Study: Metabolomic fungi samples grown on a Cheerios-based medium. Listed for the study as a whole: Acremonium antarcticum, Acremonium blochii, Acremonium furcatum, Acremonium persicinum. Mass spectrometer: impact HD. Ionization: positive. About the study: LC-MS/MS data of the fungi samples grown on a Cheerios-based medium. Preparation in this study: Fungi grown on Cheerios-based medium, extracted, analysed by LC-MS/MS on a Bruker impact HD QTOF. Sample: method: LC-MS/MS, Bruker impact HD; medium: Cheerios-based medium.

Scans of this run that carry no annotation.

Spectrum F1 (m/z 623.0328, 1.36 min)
[
mz:207.0296 ab:6;
mz:289.9449 ab:4;
mz:331.9498 ab:9;
mz:351.9576 ab:7;
mz:393.9688 ab:20;
mz:395.9616 ab:5;
mz:413.9750 ab:11;
mz:415.9720 ab:10;
mz:455.9863 ab:13;
mz:457.9828 ab:6;
mz:475.9921 ab:18;
mz:477.9892 ab:37;
mz:540.0055 ab:90;
mz:541.0098 ab:12;
mz:558.0160 ab:27;
mz:623.0319 ab:100
]

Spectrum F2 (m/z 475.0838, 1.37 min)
[
mz:165.0547 ab:14;
mz:179.0350 ab:9;
mz:193.0474 ab:9;
mz:207.0274 ab:20;
mz:233.0415 ab:43;
mz:247.0210 ab:100;
mz:248.0270 ab:15;
mz:249.0266 ab:9;
mz:265.0324 ab:34;
mz:267.0112 ab:7;
mz:267.1155 ab:7;
mz:347.0709 ab:12;
mz:349.0272 ab:17;
mz:353.0569 ab:8;
mz:367.0388 ab:27;
mz:371.0713 ab:12;
mz:385.0500 ab:17;
mz:415.0662 ab:8
]

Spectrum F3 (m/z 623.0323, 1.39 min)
[
mz:207.0292 ab:4;
mz:289.9436 ab:5;
mz:291.9366 ab:4;
mz:331.9513 ab:9;
mz:333.9507 ab:4;
mz:351.9585 ab:7;
mz:352.9482 ab:4;
mz:393.9687 ab:17;
mz:413.9773 ab:9;
mz:415.9723 ab:12;
mz:455.9875 ab:13;
mz:475.9943 ab:17;
mz:477.9895 ab:29;
mz:478.9849 ab:3;
mz:540.0054 ab:81;
mz:541.0121 ab:9;
mz:558.0154 ab:29;
mz:623.0331 ab:100
]

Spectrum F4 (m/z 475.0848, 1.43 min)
[
mz:179.0328 ab:24;
mz:207.0278 ab:52;
mz:223.0161 ab:20;
mz:233.0405 ab:21;
mz:247.0200 ab:100;
mz:248.0184 ab:13;
mz:265.0309 ab:14;
mz:339.0501 ab:14;
mz:347.0734 ab:27;
mz:349.0274 ab:78;
mz:350.0328 ab:23;
mz:367.0411 ab:77;
mz:368.0437 ab:25;
mz:369.0506 ab:25;
mz:371.0690 ab:11;
mz:385.0532 ab:47;
mz:387.0663 ab:14;
mz:413.0412 ab:13
]

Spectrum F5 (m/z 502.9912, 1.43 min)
[
mz:179.0342 ab:6;
mz:207.0276 ab:29;
mz:225.0392 ab:7;
mz:247.0216 ab:100;
mz:265.0301 ab:23;
mz:296.9660 ab:4;
mz:298.9825 ab:15;
mz:388.9936 ab:4;
mz:397.9730 ab:9;
mz:398.9789 ab:4;
mz:400.9893 ab:5;
mz:414.9746 ab:11;
mz:440.9503 ab:11;
mz:442.9949 ab:5;
mz:458.9643 ab:4;
mz:468.9854 ab:12;
mz:484.9732 ab:4;
mz:486.9936 ab:4
]

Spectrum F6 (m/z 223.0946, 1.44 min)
[
mz:68.9962 ab:6;
mz:81.0329 ab:2;
mz:85.0286 ab:1;
mz:105.0335 ab:1;
mz:109.0297 ab:2;
mz:123.0415 ab:6;
mz:123.0796 ab:2;
mz:127.0418 ab:2;
mz:131.0838 ab:2;
mz:136.0143 ab:3;
mz:137.0229 ab:17;
mz:151.0401 ab:1;
mz:161.0229 ab:12;
mz:165.0175 ab:100;
mz:166.0225 ab:3;
mz:179.0331 ab:85;
mz:180.0365 ab:3;
mz:207.0288 ab:28
]

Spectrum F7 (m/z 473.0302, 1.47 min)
[
mz:179.0324 ab:7;
mz:207.0299 ab:21;
mz:233.0467 ab:10;
mz:241.0269 ab:12;
mz:247.0155 ab:7;
mz:249.0298 ab:9;
mz:268.9748 ab:10;
mz:349.0280 ab:78;
mz:350.0339 ab:6;
mz:351.0393 ab:12;
mz:357.0553 ab:8;
mz:367.0393 ab:100;
mz:368.0451 ab:32;
mz:370.0279 ab:9;
mz:385.0513 ab:44;
mz:386.0184 ab:10;
mz:413.0449 ab:21;
mz:431.0605 ab:7
]

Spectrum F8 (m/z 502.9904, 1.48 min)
[
mz:179.0315 ab:5;
mz:207.0293 ab:32;
mz:208.0311 ab:4;
mz:247.0211 ab:100;
mz:265.0316 ab:21;
mz:278.9577 ab:4;
mz:296.9716 ab:9;
mz:298.9831 ab:11;
mz:314.9856 ab:4;
mz:342.9888 ab:4;
mz:397.9710 ab:10;
mz:398.9767 ab:5;
mz:412.9895 ab:5;
mz:414.9735 ab:11;
mz:440.9508 ab:10;
mz:442.9771 ab:5;
mz:466.9812 ab:5;
mz:468.9860 ab:18
]

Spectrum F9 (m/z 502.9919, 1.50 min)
[
mz:179.0347 ab:6;
mz:207.0276 ab:34;
mz:208.0325 ab:6;
mz:225.0383 ab:6;
mz:227.0233 ab:5;
mz:247.0214 ab:100;
mz:265.0307 ab:26;
mz:278.9590 ab:5;
mz:296.9713 ab:10;
mz:297.9794 ab:4;
mz:298.9876 ab:6;
mz:342.9918 ab:5;
mz:397.9728 ab:10;
mz:398.9769 ab:7;
mz:414.9678 ab:7;
mz:440.9543 ab:14;
mz:468.9876 ab:24;
mz:469.9844 ab:4
]

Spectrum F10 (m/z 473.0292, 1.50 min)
[
mz:179.0338 ab:17;
mz:191.0028 ab:7;
mz:207.0270 ab:33;
mz:218.0326 ab:9;
mz:223.0207 ab:8;
mz:227.0241 ab:7;
mz:229.0110 ab:9;
mz:233.0732 ab:8;
mz:247.0255 ab:10;
mz:249.0333 ab:8;
mz:339.0453 ab:7;
mz:349.0270 ab:75;
mz:367.0401 ab:100;
mz:368.0437 ab:24;
mz:369.0469 ab:10;
mz:385.0484 ab:25;
mz:386.0204 ab:10;
mz:387.0621 ab:8
]

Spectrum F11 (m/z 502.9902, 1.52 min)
[
mz:207.0296 ab:46;
mz:208.0316 ab:4;
mz:209.0136 ab:4;
mz:247.0211 ab:100;
mz:265.0317 ab:33;
mz:265.1068 ab:5;
mz:278.9599 ab:5;
mz:296.9741 ab:6;
mz:298.9832 ab:8;
mz:342.9868 ab:4;
mz:369.9816 ab:4;
mz:388.9943 ab:4;
mz:397.9704 ab:10;
mz:414.9760 ab:11;
mz:440.9541 ab:9;
mz:441.9554 ab:6;
mz:468.9802 ab:6;
mz:484.9785 ab:6
]

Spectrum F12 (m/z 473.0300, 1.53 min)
[
mz:179.0340 ab:22;
mz:207.0255 ab:38;
mz:223.0182 ab:11;
mz:229.0078 ab:10;
mz:241.0308 ab:8;
mz:247.0193 ab:16;
mz:250.9662 ab:8;
mz:253.0189 ab:6;
mz:268.9740 ab:7;
mz:349.0297 ab:79;
mz:350.0311 ab:18;
mz:367.0397 ab:100;
mz:368.0422 ab:19;
mz:385.0050 ab:6;
mz:385.0497 ab:54;
mz:386.0494 ab:17;
mz:397.9997 ab:7;
mz:413.0373 ab:8
]

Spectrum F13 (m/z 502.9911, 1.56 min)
[
mz:179.0341 ab:10;
mz:207.0291 ab:35;
mz:245.0411 ab:4;
mz:247.0221 ab:100;
mz:253.0172 ab:3;
mz:265.0311 ab:22;
mz:268.9722 ab:4;
mz:270.9497 ab:5;
mz:296.9690 ab:6;
mz:314.9724 ab:3;
mz:317.0161 ab:4;
mz:342.9859 ab:4;
mz:388.9956 ab:5;
mz:394.9871 ab:3;
mz:397.9697 ab:10;
mz:398.9785 ab:5;
mz:414.9744 ab:12;
mz:440.9531 ab:22
]

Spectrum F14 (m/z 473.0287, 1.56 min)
[
mz:179.0339 ab:30;
mz:207.0273 ab:30;
mz:223.0211 ab:8;
mz:229.0096 ab:6;
mz:232.0537 ab:6;
mz:233.0467 ab:8;
mz:247.0202 ab:14;
mz:250.9670 ab:7;
mz:349.0269 ab:100;
mz:350.0305 ab:6;
mz:357.0553 ab:8;
mz:359.0417 ab:7;
mz:367.0390 ab:84;
mz:368.0416 ab:26;
mz:385.0462 ab:52;
mz:386.0234 ab:9;
mz:386.0523 ab:16;
mz:438.9668 ab:6
]

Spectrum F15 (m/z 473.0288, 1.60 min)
[
mz:179.0337 ab:28;
mz:191.0016 ab:8;
mz:207.0297 ab:33;
mz:223.0174 ab:6;
mz:225.1084 ab:5;
mz:232.0575 ab:30;
mz:233.0451 ab:5;
mz:241.0291 ab:5;
mz:247.0186 ab:19;
mz:268.9733 ab:9;
mz:317.0172 ab:5;
mz:349.0281 ab:76;
mz:350.0331 ab:11;
mz:357.0532 ab:6;
mz:367.0385 ab:100;
mz:368.0432 ab:28;
mz:385.0489 ab:48;
mz:386.0245 ab:9
]

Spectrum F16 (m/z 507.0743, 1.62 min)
[
mz:207.0265 ab:4;
mz:245.0383 ab:2;
mz:247.0209 ab:100;
mz:248.0237 ab:11;
mz:249.0251 ab:1;
mz:251.1254 ab:1;
mz:265.0320 ab:24;
mz:266.0356 ab:5;
mz:267.0402 ab:1;
mz:267.1200 ab:5;
mz:283.0431 ab:1;
mz:295.1137 ab:1;
mz:349.0284 ab:1;
mz:367.0410 ab:3;
mz:385.0482 ab:3;
mz:473.0323 ab:1
]

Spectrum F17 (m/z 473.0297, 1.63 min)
[
mz:179.0323 ab:13;
mz:191.0001 ab:9;
mz:207.0289 ab:39;
mz:232.0567 ab:53;
mz:247.0202 ab:16;
mz:249.0325 ab:4;
mz:296.9665 ab:9;
mz:339.0461 ab:5;
mz:349.0283 ab:71;
mz:350.0315 ab:10;
mz:357.0508 ab:6;
mz:367.0396 ab:100;
mz:368.0408 ab:19;
mz:385.0502 ab:40;
mz:386.0125 ab:5;
mz:386.0539 ab:15;
mz:397.9670 ab:5;
mz:429.0385 ab:5
]

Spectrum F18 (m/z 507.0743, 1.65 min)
[
mz:207.0299 ab:3;
mz:227.0214 ab:1;
mz:245.0430 ab:1;
mz:247.0214 ab:100;
mz:248.0242 ab:12;
mz:249.0254 ab:2;
mz:253.0184 ab:1;
mz:265.0315 ab:26;
mz:265.1031 ab:2;
mz:266.0368 ab:4;
mz:267.1189 ab:4;
mz:283.0427 ab:2;
mz:367.0380 ab:2;
mz:368.0442 ab:1;
mz:385.0510 ab:3
]

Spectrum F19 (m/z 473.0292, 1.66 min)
[
mz:165.0135 ab:6;
mz:179.0335 ab:9;
mz:207.0282 ab:24;
mz:232.0577 ab:100;
mz:233.0626 ab:11;
mz:247.0226 ab:20;
mz:247.0578 ab:6;
mz:339.0435 ab:8;
mz:349.0274 ab:64;
mz:350.0331 ab:13;
mz:359.0402 ab:5;
mz:367.0389 ab:88;
mz:368.0440 ab:20;
mz:385.0520 ab:34;
mz:386.0246 ab:8;
mz:386.0498 ab:11;
mz:397.9798 ab:5;
mz:429.0404 ab:5
]

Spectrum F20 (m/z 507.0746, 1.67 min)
[
mz:207.0276 ab:3;
mz:227.0229 ab:1;
mz:245.0415 ab:2;
mz:247.0210 ab:100;
mz:248.0240 ab:13;
mz:249.0240 ab:3;
mz:263.1261 ab:1;
mz:265.0312 ab:27;
mz:265.1070 ab:1;
mz:266.0372 ab:3;
mz:267.1207 ab:4;
mz:349.0295 ab:2;
mz:367.0373 ab:3;
mz:385.0538 ab:2
]

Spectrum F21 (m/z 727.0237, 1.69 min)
[
mz:207.0259 ab:10;
mz:296.9657 ab:11;
mz:394.9919 ab:9;
mz:397.9698 ab:29;
mz:398.9754 ab:10;
mz:412.9971 ab:13;
mz:414.9760 ab:61;
mz:415.9769 ab:9;
mz:440.9861 ab:24;
mz:441.9629 ab:15;
mz:459.0007 ab:38;
mz:460.0023 ab:9;
mz:461.0433 ab:19;
mz:466.9701 ab:9;
mz:484.9805 ab:100;
mz:485.9839 ab:21;
mz:501.9856 ab:40;
mz:502.9893 ab:42
]

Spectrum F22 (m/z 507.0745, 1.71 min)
[
mz:207.0280 ab:3;
mz:208.0311 ab:1;
mz:245.0395 ab:5;
mz:247.0218 ab:100;
mz:248.0251 ab:12;
mz:249.0275 ab:2;
mz:265.0320 ab:32;
mz:265.1007 ab:1;
mz:266.0365 ab:3;
mz:267.1215 ab:3;
mz:295.1502 ab:2;
mz:299.0086 ab:2;
mz:349.0248 ab:2;
mz:367.0398 ab:6;
mz:385.0497 ab:3
]

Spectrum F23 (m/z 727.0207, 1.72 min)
[
mz:296.9706 ab:15;
mz:397.9745 ab:18;
mz:412.9896 ab:16;
mz:414.9732 ab:58;
mz:415.9777 ab:20;
mz:440.9508 ab:25;
mz:440.9879 ab:19;
mz:459.0001 ab:45;
mz:459.9789 ab:17;
mz:461.0443 ab:12;
mz:466.9684 ab:11;
mz:484.9818 ab:100;
mz:485.9857 ab:25;
mz:487.0169 ab:15;
mz:501.9851 ab:35;
mz:502.9898 ab:51;
mz:503.9968 ab:13;
mz:520.9968 ab:11
]

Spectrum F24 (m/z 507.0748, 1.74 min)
[
mz:207.0307 ab:3;
mz:209.0788 ab:1;
mz:245.0403 ab:4;
mz:247.0211 ab:100;
mz:248.0242 ab:11;
mz:249.0262 ab:2;
mz:251.1242 ab:2;
mz:265.0315 ab:27;
mz:265.1046 ab:1;
mz:266.0368 ab:4;
mz:267.0382 ab:2;
mz:267.1210 ab:6;
mz:283.0421 ab:1;
mz:349.0256 ab:2;
mz:367.0372 ab:6;
mz:385.0495 ab:4;
mz:473.0293 ab:1
]

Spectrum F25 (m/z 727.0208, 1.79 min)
[
mz:207.0282 ab:13;
mz:296.9691 ab:13;
mz:299.0012 ab:12;
mz:397.9700 ab:24;
mz:414.9749 ab:66;
mz:415.9797 ab:12;
mz:440.9648 ab:19;
mz:441.9651 ab:18;
mz:458.9624 ab:20;
mz:459.0021 ab:67;
mz:459.9676 ab:14;
mz:461.0355 ab:22;
mz:484.9814 ab:100;
mz:485.9836 ab:22;
mz:487.0166 ab:12;
mz:501.9820 ab:41;
mz:502.9902 ab:65;
mz:503.9961 ab:13
]

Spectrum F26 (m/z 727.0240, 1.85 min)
[
mz:207.0297 ab:28;
mz:296.9684 ab:13;
mz:397.9720 ab:40;
mz:412.9961 ab:11;
mz:414.9755 ab:56;
mz:415.9786 ab:11;
mz:440.9530 ab:27;
mz:440.9875 ab:27;
mz:441.9955 ab:20;
mz:459.0009 ab:55;
mz:461.0027 ab:12;
mz:461.0385 ab:11;
mz:466.9710 ab:22;
mz:484.9801 ab:100;
mz:485.9849 ab:30;
mz:487.0016 ab:15;
mz:501.9769 ab:37;
mz:502.9896 ab:57
]

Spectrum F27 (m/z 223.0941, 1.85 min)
[
mz:68.9971 ab:2;
mz:81.0328 ab:3;
mz:105.0325 ab:1;
mz:123.0426 ab:5;
mz:127.0379 ab:1;
mz:135.0423 ab:1;
mz:136.0155 ab:4;
mz:137.0220 ab:22;
mz:151.0365 ab:3;
mz:161.0222 ab:12;
mz:162.0207 ab:1;
mz:164.0464 ab:3;
mz:165.0175 ab:100;
mz:166.0185 ab:4;
mz:179.0336 ab:82;
mz:179.0747 ab:3;
mz:180.0378 ab:3;
mz:207.0285 ab:32
]

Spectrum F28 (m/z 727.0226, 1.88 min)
[
mz:299.0076 ab:10;
mz:397.9726 ab:29;
mz:398.9729 ab:11;
mz:414.9734 ab:74;
mz:415.9794 ab:12;
mz:440.9570 ab:27;
mz:440.9923 ab:22;
mz:441.9673 ab:11;
mz:459.0009 ab:40;
mz:459.9782 ab:10;
mz:461.0333 ab:16;
mz:466.9710 ab:11;
mz:484.9794 ab:100;
mz:485.9828 ab:24;
mz:501.9848 ab:28;
mz:502.9902 ab:39;
mz:504.0026 ab:11;
mz:521.0000 ab:13
]

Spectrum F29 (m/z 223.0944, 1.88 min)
[
mz:68.9978 ab:4;
mz:81.0338 ab:2;
mz:95.0493 ab:2;
mz:105.0330 ab:3;
mz:109.0271 ab:3;
mz:123.0425 ab:4;
mz:133.0294 ab:2;
mz:136.0150 ab:2;
mz:137.0224 ab:19;
mz:151.0371 ab:4;
mz:161.0227 ab:11;
mz:165.0175 ab:100;
mz:166.0215 ab:3;
mz:179.0332 ab:79;
mz:179.0689 ab:2;
mz:180.0390 ab:3;
mz:207.0279 ab:25;
mz:208.0320 ab:2
]

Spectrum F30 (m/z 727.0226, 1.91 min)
[
mz:296.9705 ab:15;
mz:397.9741 ab:28;
mz:398.9767 ab:11;
mz:412.9951 ab:18;
mz:414.9716 ab:68;
mz:440.9550 ab:22;
mz:440.9895 ab:15;
mz:441.9554 ab:13;
mz:459.0002 ab:37;
mz:460.0041 ab:10;
mz:461.0327 ab:11;
mz:466.9722 ab:12;
mz:484.9825 ab:100;
mz:485.9830 ab:26;
mz:487.0004 ab:13;
mz:501.9835 ab:28;
mz:502.9894 ab:46;
mz:503.9937 ab:11
]

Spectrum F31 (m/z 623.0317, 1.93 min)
[
mz:125.9917 ab:5;
mz:207.0276 ab:6;
mz:289.9423 ab:7;
mz:331.9524 ab:10;
mz:351.9623 ab:7;
mz:393.9720 ab:22;
mz:395.9637 ab:4;
mz:413.9779 ab:11;
mz:415.9729 ab:13;
mz:455.9875 ab:15;
mz:457.9815 ab:5;
mz:475.9942 ab:21;
mz:477.9874 ab:33;
mz:478.9863 ab:4;
mz:540.0051 ab:81;
mz:541.0094 ab:11;
mz:558.0162 ab:31;
mz:623.0322 ab:100
]

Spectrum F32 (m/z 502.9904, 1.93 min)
[
mz:179.0316 ab:7;
mz:207.0292 ab:36;
mz:247.0208 ab:100;
mz:265.0307 ab:24;
mz:268.9747 ab:13;
mz:270.9575 ab:8;
mz:296.9691 ab:11;
mz:297.9706 ab:6;
mz:342.9940 ab:7;
mz:370.9832 ab:8;
mz:388.9921 ab:7;
mz:397.9716 ab:10;
mz:398.9803 ab:10;
mz:414.9759 ab:43;
mz:440.9543 ab:33;
mz:441.9554 ab:9;
mz:458.9675 ab:9;
mz:484.9969 ab:6
]

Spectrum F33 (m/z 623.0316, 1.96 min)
[
mz:207.0278 ab:9;
mz:269.9370 ab:4;
mz:289.9410 ab:6;
mz:290.9256 ab:5;
mz:331.9545 ab:10;
mz:351.9585 ab:8;
mz:393.9708 ab:18;
mz:413.9762 ab:12;
mz:415.9702 ab:12;
mz:455.9864 ab:15;
mz:457.9800 ab:5;
mz:475.9933 ab:17;
mz:477.9873 ab:29;
mz:540.0072 ab:78;
mz:541.0099 ab:11;
mz:558.0160 ab:29;
mz:623.0320 ab:100
]

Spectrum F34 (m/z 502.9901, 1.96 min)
[
mz:207.0286 ab:42;
mz:232.0608 ab:5;
mz:247.0215 ab:100;
mz:265.0318 ab:17;
mz:268.9722 ab:6;
mz:270.9528 ab:4;
mz:294.9916 ab:4;
mz:296.9680 ab:7;
mz:342.9900 ab:8;
mz:388.9930 ab:5;
mz:397.9691 ab:15;
mz:398.9749 ab:9;
mz:412.9909 ab:5;
mz:414.9759 ab:21;
mz:415.9878 ab:5;
mz:440.9592 ab:26;
mz:441.9567 ab:10;
mz:484.9782 ab:11
]

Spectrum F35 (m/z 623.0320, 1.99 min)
[
mz:207.0286 ab:6;
mz:269.9351 ab:4;
mz:289.9413 ab:5;
mz:331.9540 ab:9;
mz:351.9604 ab:8;
mz:353.9571 ab:5;
mz:393.9705 ab:18;
mz:413.9758 ab:12;
mz:415.9713 ab:12;
mz:455.9843 ab:12;
mz:457.9848 ab:4;
mz:475.9950 ab:16;
mz:477.9874 ab:29;
mz:478.9926 ab:5;
mz:540.0048 ab:79;
mz:541.0086 ab:8;
mz:558.0170 ab:26;
mz:623.0328 ab:100
]

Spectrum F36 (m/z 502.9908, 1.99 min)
[
mz:179.0315 ab:10;
mz:207.0294 ab:46;
mz:208.0326 ab:7;
mz:247.0210 ab:100;
mz:265.0324 ab:33;
mz:270.9503 ab:9;
mz:278.9606 ab:7;
mz:295.1558 ab:6;
mz:296.9703 ab:18;
mz:342.9894 ab:12;
mz:369.9777 ab:6;
mz:388.9937 ab:10;
mz:397.9720 ab:24;
mz:398.9789 ab:7;
mz:414.9765 ab:31;
mz:440.9556 ab:40;
mz:441.9561 ab:11;
mz:484.9792 ab:7
]

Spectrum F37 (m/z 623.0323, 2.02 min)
[
mz:207.0288 ab:5;
mz:289.9427 ab:5;
mz:291.9392 ab:4;
mz:331.9530 ab:9;
mz:351.9578 ab:5;
mz:353.9532 ab:4;
mz:393.9692 ab:17;
mz:413.9750 ab:8;
mz:415.9731 ab:11;
mz:455.9848 ab:13;
mz:457.9812 ab:5;
mz:475.9935 ab:20;
mz:477.9887 ab:34;
mz:478.9875 ab:5;
mz:540.0052 ab:79;
mz:541.0116 ab:8;
mz:558.0181 ab:22;
mz:623.0323 ab:100
]

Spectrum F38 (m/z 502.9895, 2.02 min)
[
mz:207.0278 ab:45;
mz:208.0309 ab:8;
mz:247.0211 ab:100;
mz:265.0319 ab:25;
mz:268.9760 ab:11;
mz:270.9514 ab:10;
mz:278.9577 ab:10;
mz:293.1397 ab:6;
mz:296.9691 ab:19;
mz:297.9746 ab:11;
mz:342.9910 ab:14;
mz:388.9942 ab:15;
mz:397.9735 ab:16;
mz:412.9641 ab:9;
mz:414.9774 ab:47;
mz:415.9792 ab:10;
mz:440.9536 ab:47;
mz:441.9555 ab:13
]

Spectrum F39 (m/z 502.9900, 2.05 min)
[
mz:207.0277 ab:34;
mz:247.0208 ab:100;
mz:250.9648 ab:8;
mz:265.0312 ab:30;
mz:270.9529 ab:15;
mz:278.9593 ab:13;
mz:295.1187 ab:8;
mz:295.1519 ab:10;
mz:296.9695 ab:25;
mz:369.9746 ab:9;
mz:370.9869 ab:12;
mz:388.9900 ab:11;
mz:397.9708 ab:17;
mz:398.9681 ab:8;
mz:414.9745 ab:30;
mz:440.9522 ab:34;
mz:441.9527 ab:15;
mz:484.9831 ab:8
]

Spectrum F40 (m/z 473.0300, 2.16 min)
[
mz:179.0316 ab:8;
mz:207.0288 ab:42;
mz:223.0162 ab:5;
mz:232.0579 ab:100;
mz:233.0619 ab:10;
mz:241.0296 ab:4;
mz:247.0207 ab:28;
mz:247.0544 ab:5;
mz:248.0243 ab:6;
mz:267.1192 ab:10;
mz:349.0277 ab:65;
mz:350.0318 ab:13;
mz:359.0347 ab:5;
mz:367.0397 ab:90;
mz:368.0427 ab:17;
mz:385.0496 ab:39;
mz:386.0525 ab:11;
mz:397.9728 ab:10
]

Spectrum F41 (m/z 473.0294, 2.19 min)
[
mz:179.0332 ab:10;
mz:207.0292 ab:55;
mz:223.0174 ab:8;
mz:225.1085 ab:9;
mz:232.0625 ab:9;
mz:241.0274 ab:10;
mz:247.0184 ab:22;
mz:247.0576 ab:12;
mz:267.1249 ab:8;
mz:339.0541 ab:9;
mz:349.0285 ab:92;
mz:350.0309 ab:17;
mz:367.0385 ab:100;
mz:368.0406 ab:22;
mz:369.0450 ab:9;
mz:385.0500 ab:47;
mz:386.0507 ab:11;
mz:397.9763 ab:8
]

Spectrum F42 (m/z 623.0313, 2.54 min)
[
mz:291.9418 ab:3;
mz:301.0739 ab:4;
mz:329.9625 ab:3;
mz:331.9543 ab:6;
mz:351.9625 ab:6;
mz:353.9518 ab:4;
mz:373.9650 ab:4;
mz:393.9715 ab:12;
mz:413.9721 ab:9;
mz:415.9703 ab:10;
mz:455.9875 ab:15;
mz:457.9861 ab:5;
mz:475.9942 ab:17;
mz:477.9876 ab:28;
mz:540.0054 ab:69;
mz:541.0056 ab:11;
mz:558.0162 ab:28;
mz:623.0319 ab:100
]

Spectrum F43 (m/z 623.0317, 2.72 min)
[
mz:274.9306 ab:5;
mz:287.9471 ab:4;
mz:311.9453 ab:5;
mz:331.9517 ab:8;
mz:351.9585 ab:8;
mz:353.9548 ab:4;
mz:393.9697 ab:15;
mz:413.9740 ab:12;
mz:415.9723 ab:7;
mz:455.9870 ab:20;
mz:457.9838 ab:5;
mz:475.9921 ab:15;
mz:477.9882 ab:30;
mz:478.9879 ab:6;
mz:540.0043 ab:87;
mz:541.0085 ab:10;
mz:558.0150 ab:33;
mz:623.0330 ab:100
]

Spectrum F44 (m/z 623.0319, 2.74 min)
[
mz:269.9355 ab:4;
mz:289.9447 ab:4;
mz:311.9473 ab:3;
mz:331.9526 ab:7;
mz:351.9615 ab:4;
mz:393.9674 ab:15;
mz:413.9776 ab:7;
mz:415.9706 ab:10;
mz:455.9858 ab:14;
mz:475.9914 ab:13;
mz:477.9888 ab:30;
mz:478.9804 ab:4;
mz:540.0056 ab:75;
mz:541.0068 ab:11;
mz:558.0180 ab:28;
mz:559.0120 ab:4;
mz:623.0331 ab:100
]

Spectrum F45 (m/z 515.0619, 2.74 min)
[
mz:145.0777 ab:6;
mz:146.0597 ab:13;
mz:165.0211 ab:5;
mz:179.0329 ab:17;
mz:207.0282 ab:100;
mz:208.0319 ab:11;
mz:241.0059 ab:27;
mz:243.0061 ab:38;
mz:245.0023 ab:8;
mz:255.0092 ab:10;
mz:257.0062 ab:6;
mz:261.0189 ab:9;
mz:263.0186 ab:6;
mz:273.0195 ab:38;
mz:274.0235 ab:6;
mz:275.0156 ab:18;
mz:280.0584 ab:5;
mz:407.0188 ab:9
]

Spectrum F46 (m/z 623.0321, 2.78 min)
[
mz:329.9576 ab:5;
mz:331.9536 ab:8;
mz:351.9569 ab:6;
mz:353.9543 ab:4;
mz:373.9654 ab:4;
mz:393.9717 ab:17;
mz:413.9756 ab:12;
mz:415.9728 ab:14;
mz:455.9849 ab:12;
mz:457.9863 ab:5;
mz:475.9908 ab:14;
mz:477.9898 ab:27;
mz:478.9908 ab:4;
mz:540.0057 ab:76;
mz:541.0101 ab:13;
mz:558.0164 ab:28;
mz:559.0192 ab:4;
mz:623.0319 ab:100
]

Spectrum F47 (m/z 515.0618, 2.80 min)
[
mz:134.0603 ab:4;
mz:146.0596 ab:9;
mz:165.0164 ab:9;
mz:179.0331 ab:18;
mz:207.0286 ab:100;
mz:208.0321 ab:9;
mz:241.0048 ab:29;
mz:243.0056 ab:28;
mz:244.0099 ab:5;
mz:245.0059 ab:11;
mz:255.0080 ab:9;
mz:257.0039 ab:4;
mz:261.0180 ab:4;
mz:263.0182 ab:5;
mz:273.0189 ab:29;
mz:275.0164 ab:19;
mz:407.0196 ab:5;
mz:409.0180 ab:5
]

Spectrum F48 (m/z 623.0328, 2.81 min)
[
mz:156.0115 ab:5;
mz:269.9380 ab:3;
mz:287.0190 ab:3;
mz:289.9418 ab:4;
mz:329.9601 ab:3;
mz:331.9551 ab:7;
mz:351.9597 ab:6;
mz:393.9703 ab:17;
mz:413.9767 ab:10;
mz:415.9710 ab:5;
mz:455.9872 ab:14;
mz:457.9836 ab:4;
mz:475.9930 ab:13;
mz:477.9896 ab:30;
mz:540.0052 ab:73;
mz:541.0076 ab:6;
mz:558.0139 ab:25;
mz:623.0319 ab:100
]

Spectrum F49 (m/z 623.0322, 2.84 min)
[
mz:209.0760 ab:4;
mz:289.9398 ab:7;
mz:331.9554 ab:10;
mz:333.9482 ab:4;
mz:351.9623 ab:7;
mz:393.9721 ab:15;
mz:395.9688 ab:4;
mz:411.9833 ab:4;
mz:413.9760 ab:14;
mz:415.9734 ab:12;
mz:455.9856 ab:16;
mz:457.9855 ab:6;
mz:475.9925 ab:17;
mz:477.9896 ab:31;
mz:540.0073 ab:79;
mz:541.0129 ab:9;
mz:558.0172 ab:27;
mz:623.0331 ab:100
]

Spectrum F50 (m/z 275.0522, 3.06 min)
[
mz:93.0715 ab:7;
mz:107.0477 ab:9;
mz:107.0874 ab:6;
mz:109.0640 ab:12;
mz:115.0744 ab:11;
mz:123.0803 ab:13;
mz:161.0586 ab:8;
mz:189.0530 ab:15;
mz:191.0715 ab:5;
mz:203.0336 ab:18;
mz:205.0119 ab:8;
mz:216.0821 ab:6;
mz:243.0317 ab:9;
mz:245.0440 ab:100;
mz:246.0466 ab:12;
mz:247.0448 ab:5;
mz:257.0441 ab:22;
mz:273.0473 ab:34
]

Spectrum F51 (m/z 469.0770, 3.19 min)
[
mz:180.1038 ab:5;
mz:203.0314 ab:13;
mz:283.0207 ab:6;
mz:323.0569 ab:7;
mz:351.0486 ab:16;
mz:363.0489 ab:12;
mz:379.0454 ab:35;
mz:380.0471 ab:12;
mz:389.0292 ab:52;
mz:390.0325 ab:13;
mz:391.0370 ab:7;
mz:405.0605 ab:22;
mz:407.0407 ab:100;
mz:408.0433 ab:22;
mz:421.2488 ab:14;
mz:433.0569 ab:11;
mz:439.2956 ab:9;
mz:451.0662 ab:8
]

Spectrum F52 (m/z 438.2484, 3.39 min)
[
mz:105.0698 ab:2;
mz:117.0765 ab:2;
mz:119.0857 ab:2;
mz:142.0759 ab:3;
mz:144.1016 ab:5;
mz:147.1176 ab:4;
mz:157.1008 ab:4;
mz:175.1114 ab:4;
mz:202.1445 ab:3;
mz:218.1383 ab:3;
mz:234.1331 ab:3;
mz:236.1491 ab:100;
mz:237.1529 ab:9;
mz:331.1989 ab:29;
mz:332.2032 ab:7;
mz:333.1702 ab:2;
mz:420.2377 ab:8;
mz:438.2487 ab:70
]

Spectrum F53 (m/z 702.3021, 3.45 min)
[
mz:176.1062 ab:4;
mz:235.1438 ab:20;
mz:236.1466 ab:3;
mz:280.1080 ab:3;
mz:298.1183 ab:2;
mz:301.1070 ab:3;
mz:310.1912 ab:5;
mz:317.1017 ab:5;
mz:319.1173 ab:3;
mz:321.1595 ab:26;
mz:322.1630 ab:6;
mz:338.1864 ab:24;
mz:339.1891 ab:6;
mz:348.1706 ab:11;
mz:349.1738 ab:3;
mz:366.1813 ab:100;
mz:367.1842 ab:24;
mz:368.1871 ab:3
]

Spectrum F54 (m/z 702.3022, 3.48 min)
[
mz:176.1064 ab:3;
mz:235.1438 ab:17;
mz:236.1473 ab:2;
mz:280.1083 ab:3;
mz:298.1187 ab:3;
mz:301.1079 ab:3;
mz:303.1496 ab:3;
mz:310.1909 ab:4;
mz:319.1177 ab:3;
mz:321.1600 ab:21;
mz:322.1637 ab:4;
mz:338.1863 ab:18;
mz:339.1884 ab:4;
mz:348.1708 ab:13;
mz:349.1733 ab:3;
mz:366.1815 ab:100;
mz:367.1846 ab:24;
mz:368.1878 ab:3
]

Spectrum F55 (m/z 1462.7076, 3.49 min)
[
mz:348.1709 ab:7;
mz:349.1737 ab:2;
mz:366.1813 ab:100;
mz:367.1843 ab:24;
mz:368.1863 ab:3;
mz:388.1639 ab:1;
mz:713.3465 ab:2;
mz:731.3561 ab:12;
mz:732.3602 ab:7;
mz:733.3604 ab:1
]

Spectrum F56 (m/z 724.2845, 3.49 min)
[
mz:177.0534 ab:2;
mz:235.1444 ab:2;
mz:297.1102 ab:2;
mz:298.1226 ab:1;
mz:303.1479 ab:1;
mz:348.1704 ab:4;
mz:357.0948 ab:6;
mz:358.1011 ab:1;
mz:359.1106 ab:28;
mz:360.1151 ab:6;
mz:361.1226 ab:3;
mz:364.1677 ab:2;
mz:366.1819 ab:27;
mz:367.1859 ab:8;
mz:368.1866 ab:2;
mz:388.1634 ab:100;
mz:389.1666 ab:24;
mz:390.1704 ab:3
]

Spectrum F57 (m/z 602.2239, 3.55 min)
[
mz:175.0749 ab:4;
mz:219.0648 ab:52;
mz:220.0680 ab:6;
mz:247.0966 ab:4;
mz:275.0913 ab:24;
mz:276.0945 ab:4;
mz:293.1021 ab:100;
mz:294.1055 ab:16;
mz:295.1073 ab:2;
mz:310.1288 ab:2;
mz:312.0760 ab:1;
mz:315.0838 ab:31
]

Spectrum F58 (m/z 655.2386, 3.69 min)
[
mz:175.0382 ab:4;
mz:193.0495 ab:8;
mz:205.0490 ab:19;
mz:207.0647 ab:10;
mz:273.1120 ab:18;
mz:274.1150 ab:3;
mz:283.0962 ab:4;
mz:299.0906 ab:7;
mz:301.1071 ab:44;
mz:302.1104 ab:8;
mz:317.1012 ab:8;
mz:319.1177 ab:86;
mz:320.1211 ab:16;
mz:341.0999 ab:14;
mz:359.1104 ab:100;
mz:360.1139 ab:19;
mz:361.1157 ab:3;
mz:366.1820 ab:3
]

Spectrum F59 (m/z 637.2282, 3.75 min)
[
mz:221.0456 ab:18;
mz:231.0298 ab:5;
mz:259.1641 ab:9;
mz:260.1654 ab:5;
mz:273.1108 ab:19;
mz:274.1164 ab:5;
mz:282.1736 ab:5;
mz:291.0482 ab:5;
mz:301.1078 ab:67;
mz:302.1111 ab:13;
mz:316.1233 ab:5;
mz:319.1177 ab:25;
mz:321.1656 ab:6;
mz:323.1447 ab:6;
mz:341.1002 ab:100;
mz:342.1057 ab:16;
mz:621.1028 ab:38;
mz:622.1078 ab:9
]

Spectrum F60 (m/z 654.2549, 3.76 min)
[
mz:207.0662 ab:6;
mz:209.0431 ab:8;
mz:209.0775 ab:3;
mz:219.0653 ab:4;
mz:221.0448 ab:4;
mz:273.1140 ab:4;
mz:301.1076 ab:26;
mz:302.1118 ab:4;
mz:303.1208 ab:4;
mz:319.1167 ab:34;
mz:320.1213 ab:4;
mz:336.2123 ab:7;
mz:341.1006 ab:100;
mz:342.1060 ab:8;
mz:355.2417 ab:4;
mz:359.1074 ab:5;
mz:637.0947 ab:8;
mz:639.1149 ab:4
]

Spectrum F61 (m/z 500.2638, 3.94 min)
[
mz:97.0660 ab:12;
mz:123.0421 ab:14;
mz:169.0833 ab:12;
mz:178.0484 ab:15;
mz:181.0819 ab:17;
mz:192.0654 ab:72;
mz:193.0665 ab:15;
mz:195.0975 ab:19;
mz:207.0306 ab:18;
mz:207.0649 ab:75;
mz:208.0683 ab:13;
mz:209.0762 ab:16;
mz:244.0947 ab:19;
mz:380.2191 ab:21;
mz:398.2330 ab:100;
mz:399.2377 ab:23;
mz:440.2422 ab:15;
mz:500.2669 ab:97
]

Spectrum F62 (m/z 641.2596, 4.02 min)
[
mz:185.1286 ab:3;
mz:195.0652 ab:6;
mz:207.0647 ab:100;
mz:208.0681 ab:12;
mz:231.0287 ab:3;
mz:256.1656 ab:4;
mz:261.0402 ab:3;
mz:275.1273 ab:28;
mz:276.1303 ab:6;
mz:285.1125 ab:3;
mz:298.2133 ab:3;
mz:303.1231 ab:48;
mz:304.1268 ab:10;
mz:321.1328 ab:32;
mz:322.1373 ab:5;
mz:323.1438 ab:4;
mz:343.1147 ab:7;
mz:391.2308 ab:15
]

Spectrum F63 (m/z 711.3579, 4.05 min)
[
mz:207.0672 ab:3;
mz:209.0787 ab:3;
mz:221.0796 ab:3;
mz:229.0469 ab:2;
mz:267.1185 ab:3;
mz:321.1292 ab:3;
mz:343.1149 ab:98;
mz:344.1195 ab:19;
mz:345.1204 ab:3;
mz:357.1341 ab:4;
mz:379.2066 ab:3;
mz:388.1374 ab:3;
mz:389.1003 ab:4;
mz:391.2322 ab:100;
mz:392.2349 ab:23;
mz:393.2347 ab:3;
mz:395.1674 ab:3;
mz:407.0846 ab:5
]

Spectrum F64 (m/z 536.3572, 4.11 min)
[
mz:97.0660 ab:7;
mz:121.1022 ab:6;
mz:159.0896 ab:9;
mz:159.1176 ab:5;
mz:207.0629 ab:5;
mz:236.1486 ab:68;
mz:237.1084 ab:5;
mz:237.1529 ab:9;
mz:255.1179 ab:5;
mz:326.1380 ab:26;
mz:327.1460 ab:8;
mz:331.2003 ab:14;
mz:354.1884 ab:5;
mz:504.3329 ab:36;
mz:505.3343 ab:11;
mz:506.3395 ab:5;
mz:520.3240 ab:9;
mz:534.3209 ab:100
]

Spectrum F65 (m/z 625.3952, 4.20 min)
[
mz:170.1913 ab:3;
mz:231.0285 ab:3;
mz:245.0929 ab:2;
mz:271.2379 ab:3;
mz:275.0542 ab:2;
mz:283.1410 ab:3;
mz:299.2005 ab:4;
mz:317.2120 ab:2;
mz:393.9701 ab:2;
mz:394.1699 ab:2;
mz:413.9737 ab:2;
mz:475.9939 ab:3;
mz:477.9924 ab:4;
mz:540.0054 ab:12;
mz:541.0065 ab:3;
mz:558.0161 ab:4;
mz:622.0296 ab:100;
mz:623.0323 ab:27
]

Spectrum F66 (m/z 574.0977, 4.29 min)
[
mz:214.0505 ab:18;
mz:231.0282 ab:72;
mz:242.0453 ab:22;
mz:259.0595 ab:39;
mz:260.0553 ab:49;
mz:270.0400 ab:80;
mz:287.0562 ab:69;
mz:288.0510 ab:81;
mz:289.0500 ab:18;
mz:312.0520 ab:38;
mz:326.1391 ab:100;
mz:327.1442 ab:23;
mz:344.0795 ab:18;
mz:497.0638 ab:23;
mz:516.3109 ab:52;
mz:517.3140 ab:18;
mz:542.0702 ab:24;
mz:574.0993 ab:20
]

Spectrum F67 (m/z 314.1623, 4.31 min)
[
mz:107.0485 ab:12;
mz:112.0624 ab:10;
mz:125.0698 ab:30;
mz:146.0593 ab:71;
mz:147.0632 ab:8;
mz:148.0746 ab:24;
mz:149.0812 ab:8;
mz:160.0755 ab:46;
mz:161.0812 ab:7;
mz:176.0699 ab:16;
mz:189.1018 ab:38;
mz:201.1031 ab:8;
mz:203.0811 ab:33;
mz:217.0964 ab:100;
mz:218.1037 ab:48;
mz:219.1061 ab:9;
mz:245.0917 ab:33;
mz:246.0979 ab:16
]

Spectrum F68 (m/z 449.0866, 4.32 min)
[
mz:131.0482 ab:26;
mz:132.0521 ab:5;
mz:200.1064 ab:5;
mz:201.1090 ab:1;
mz:269.1891 ab:2;
mz:337.1530 ab:7;
mz:345.0380 ab:2;
mz:361.0708 ab:2;
mz:363.0504 ab:2;
mz:364.0563 ab:1;
mz:365.0655 ab:2;
mz:373.0352 ab:1;
mz:389.0661 ab:4;
mz:391.0443 ab:1;
mz:407.0759 ab:1;
mz:416.0519 ab:2;
mz:431.0771 ab:2;
mz:449.0866 ab:100
]

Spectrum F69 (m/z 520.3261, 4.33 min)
[
mz:117.0701 ab:3;
mz:139.0853 ab:9;
mz:144.1001 ab:3;
mz:159.1155 ab:4;
mz:167.0822 ab:9;
mz:236.1490 ab:100;
mz:237.1534 ab:10;
mz:262.1219 ab:4;
mz:292.1687 ab:8;
mz:302.1535 ab:5;
mz:331.1999 ab:17;
mz:341.2131 ab:4;
mz:359.2220 ab:5;
mz:486.3196 ab:5;
mz:502.3155 ab:4;
mz:504.3328 ab:55;
mz:505.3357 ab:14;
mz:520.3264 ab:28
]

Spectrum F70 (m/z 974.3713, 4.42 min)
[
mz:131.0484 ab:26;
mz:132.0515 ab:3;
mz:171.0758 ab:3;
mz:200.1066 ab:61;
mz:201.1104 ab:9;
mz:228.1014 ab:100;
mz:229.1049 ab:14;
mz:230.1077 ab:1;
mz:239.1186 ab:5;
mz:257.1273 ab:4;
mz:303.1244 ab:2;
mz:315.2631 ab:1;
mz:376.2607 ab:2;
mz:398.2393 ab:2;
mz:446.2084 ab:11;
mz:447.2102 ab:3;
mz:508.2242 ab:2;
mz:530.2025 ab:3
]

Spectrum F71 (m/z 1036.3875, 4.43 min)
[
mz:200.1063 ab:9;
mz:224.1073 ab:28;
mz:225.1105 ab:5;
mz:228.1006 ab:19;
mz:238.1222 ab:19;
mz:239.1178 ab:100;
mz:240.1220 ab:17;
mz:252.1014 ab:15;
mz:253.1035 ab:6;
mz:256.1337 ab:11;
mz:257.1286 ab:79;
mz:258.1298 ab:15;
mz:315.2629 ab:4;
mz:398.2422 ab:20;
mz:399.2466 ab:8;
mz:507.3192 ab:11;
mz:508.2243 ab:33;
mz:509.2259 ab:11
]

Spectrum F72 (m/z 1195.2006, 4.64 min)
[
mz:231.0287 ab:7;
mz:243.0281 ab:8;
mz:259.0606 ab:15;
mz:275.0551 ab:20;
mz:287.0558 ab:20;
mz:288.0601 ab:5;
mz:303.0493 ab:6;
mz:470.0634 ab:6;
mz:501.0803 ab:6;
mz:511.0682 ab:6;
mz:529.0793 ab:11;
mz:530.0811 ab:5;
mz:557.0719 ab:5;
mz:561.1024 ab:9;
mz:571.0870 ab:13;
mz:589.0990 ab:100;
mz:590.1031 ab:34;
mz:591.1018 ab:7
]

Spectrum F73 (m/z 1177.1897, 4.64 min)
[
mz:247.0608 ab:8;
mz:259.0612 ab:13;
mz:275.0549 ab:19;
mz:287.0542 ab:18;
mz:303.0490 ab:10;
mz:313.0335 ab:9;
mz:469.0574 ab:8;
mz:470.0642 ab:10;
mz:511.0681 ab:18;
mz:513.0828 ab:9;
mz:529.0760 ab:14;
mz:530.0863 ab:8;
mz:539.0594 ab:9;
mz:556.0987 ab:13;
mz:571.0865 ab:33;
mz:572.0983 ab:14;
mz:589.0969 ab:100;
mz:590.1001 ab:38
]

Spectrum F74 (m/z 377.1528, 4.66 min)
[
mz:95.0843 ab:5;
mz:107.0485 ab:100;
mz:108.0532 ab:6;
mz:137.0581 ab:13;
mz:141.0662 ab:6;
mz:148.0753 ab:13;
mz:150.0922 ab:12;
mz:160.0736 ab:11;
mz:175.1107 ab:32;
mz:188.0266 ab:8;
mz:203.0486 ab:20;
mz:204.0555 ab:5;
mz:216.1389 ab:6;
mz:233.0893 ab:7;
mz:235.0727 ab:4;
mz:244.1339 ab:4;
mz:319.1473 ab:5;
mz:329.1552 ab:4
]
